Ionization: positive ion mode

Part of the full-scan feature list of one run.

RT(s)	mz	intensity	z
1015	549.512	4.5e1	-
1015	643.597	3.8e1	-
1015	671.628	3.1e1	-
1015	480.440	3.1e1	-
1015	570.477	3.0e1	-
1015	703.695	2.9e1	-
1015	362.926	6.4e1	-
1015	649.648	5.6e1	-
1015	553.543	5.1e1	-
1015	704.715	4.5e1	-
1015	482.463	3.6e1	-
1015	545.480	3.1e1	-
1015	102.089	2.1e1	-
1015	441.335	1.9e1	-
1015	481.445	1.8e1	-
1015	400.310	1.2e1	-
1016	631.585	5.1e1	-
1016	589.536	5.1e1	-
1016	587.534	4.0e1	-
1016	555.564	3.8e1	-
1016	716.688	3.6e1	-
1016	696.650	3.5e1	-
1016	770.839	3.4e1	-
1016	635.624	7.0e1	-
1016	628.573	5.9e1	-
1016	600.541	5.8e1	-
1016	573.505	3.9e1	-
1016	730.717	3.2e1	-
1016	326.877	2.9e1	-
1016	471.337	2.2e1	-
1016	530.471	2.0e1	-
1016	773.789	1.5e1	-
1016	136.020	1.5e1	-
1017	692.696	6.0e1	-
1017	498.894	4.8e1	-
1017	640.577	4.6e1	-
1017	541.548	3.4e1	-
1017	653.677	3.1e1	-
1017	504.450	2.3e1	-
1017	468.449	2.3e1	-
1017	688.661	6.3e1	-
1017	526.536	6.1e1	-
1017	651.666	4.8e1	-
1017	679.686	3.3e1	-
1017	585.492	3.0e1	-
1017	505.444	2.2e1	-
1018	645.611	3.9e1	-
1018	599.532	3.1e1	-
1018	742.730	2.4e1	-
1018	766.723	1.7e1	-
1018	661.510	1.5e1	-
1018	500.425	1.2e1	-
1018	654.598	4.5e1	-
1018	598.510	2.9e1	-
1018	355.276	2.5e1	-
1019	690.685	5.7e1	-
1019	649.634	5.3e1	-
1019	705.713	3.4e1	-
1019	527.543	3.3e1	-
1019	517.441	2.6e1	-
1019	537.910	2.6e1	-
1019	703.675	2.3e1	-
1019	566.896	5.4e1	-
1019	629.562	4.4e1	-
1019	278.211	2.0e1	-
1019	481.455	1.7e1	-
1019	369.301	1.5e1	-
1020	573.494	4.7e1	-
1020	686.660	4.3e1	-
1020	547.490	3.9e1	-
1020	626.653	3.2e1	-
1020	508.481	4.3e1	-
1020	211.170	3.5e1	-
1021	527.417	2.0e1	-
1021	672.650	6.6e1	-
1021	656.613	5.5e1	-
1022	623.621	6.9e1	-
1022	561.502	4.1e1	-
1022	545.487	3.8e1	-
1022	585.505	3.5e1	-
1022	735.746	2.0e1	-
1022	786.751	1.9e1	-
1022	597.610	5.3e1	-
1022	569.584	4.8e1	-
1022	716.690	4.7e1	-
1022	653.665	4.4e1	-
1022	701.676	3.0e1	-
1022	452.412	1.8e1	-
1023	577.542	6.6e1	-
1023	688.678	6.2e1	-
1023	549.511	6.0e1	-
1023	496.478	5.5e1	-
1023	645.601	5.2e1	-
1023	625.649	4.2e1	-
1023	531.375	4.1e1	-
1023	707.732	3.5e1	-
1023	414.274	3.1e1	-
1023	710.639	2.9e1	-
1023	726.670	2.5e1	-
1023	326.883	2.4e1	-
1023	530.841	2.4e1	-
1023	313.237	2.3e1	-
1023	485.361	2.2e1	-
1023	586.531	4.9e1	-
1023	532.480	4.5e1	-
1023	575.418	4.0e1	-
1023	722.724	3.8e1	-
1023	507.462	3.0e1	-
1023	513.504	2.5e1	-
1024	551.525	7.0e1	-
1024	680.699	6.6e1	-
1024	558.498	5.2e1	-
1024	518.468	4.2e1	-
1024	673.640	4.1e1	-
1024	663.472	2.9e1	-
1024	597.495	2.8e1	-
1024	599.643	1.8e1	-
1024	834.737	1.7e1	-
1024	486.496	1.6e1	-
1024	367.317	1.4e1	-
1024	567.563	7.2e1	-
1024	647.625	6.8e1	-
1024	556.571	5.7e1	-
1024	523.508	4.9e1	-
1024	494.471	4.2e1	-
1024	514.537	3.2e1	-
1024	454.431	2.2e1	-
1025	700.665	6.0e1	-
1025	525.514	4.8e1	-
1025	627.558	4.4e1	-
1025	730.706	3.8e1	-
1025	147.931	1.6e1	-
1025	684.641	5.8e1	-
1025	523.495	5.6e1	-
1025	572.509	5.4e1	-
1025	838.834	4.3e1	-
1025	401.939	3.1e1	-
1025	500.510	3.0e1	-
1025	747.731	2.9e1	-
1025	750.772	1.6e1	-
1026	666.677	7.2e1	-
1026	656.603	7.1e1	-
1026	613.536	4.2e1	-
1026	492.458	3.7e1	-
1026	341.272	2.8e1	-
1026	543.467	2.8e1	-
1026	473.343	2.4e1	-
1026	107.970	1.5e1	-
1026	617.574	6.8e1	-
1026	575.525	6.0e1	-
1026	634.870	5.9e1	-
1026	663.662	5.8e1	-
1026	573.506	4.7e1	-
1026	714.683	4.5e1	-
1026	691.687	4.4e1	-
1026	667.696	4.1e1	-
1026	527.533	3.5e1	-
1026	470.474	3.4e1	-
1026	415.288	2.0e1	-
1027	498.503	5.3e1	-
1027	659.608	5.3e1	-
1027	721.586	5.0e1	-
1027	673.629	4.8e1	-
1027	393.295	3.4e1	-
1027	480.452	3.4e1	-
1027	483.460	3.2e1	-
1027	611.522	2.9e1	-
1027	970.688	1.2e1	-
1027	563.532	7.1e1	-
1027	508.483	6.2e1	-
1027	629.575	5.6e1	-
1027	679.683	4.6e1	-
1027	518.470	4.1e1	-
1027	585.498	3.8e1	-
1027	605.895	3.0e1	-
1027	742.716	2.7e1	-
1027	182.190	1.9e1	-
1027	598.836	1.6e1	-
1027	743.710	1.6e1	-
1028	716.701	6.2e1	-
1028	558.488	5.8e1	-
1028	573.501	5.1e1	-
1028	544.480	4.2e1	-
1028	513.517	3.7e1	-
1028	726.683	3.0e1	-
1028	429.312	2.6e1	-
1028	147.931	1.6e1	-
1028	498.899	6.6e1	-
1028	399.312	6.3e1	-
1028	561.509	4.8e1	-
1028	687.653	4.4e1	-
1028	528.535	3.9e1	-
1028	705.683	3.3e1	-
1028	906.823	2.9e1	-
1029	546.500	6.7e1	-
1029	706.718	6.4e1	-
1029	570.587	6.1e1	-
1029	611.626	5.8e1	-
1029	629.562	5.8e1	-
1029	549.508	5.6e1	-
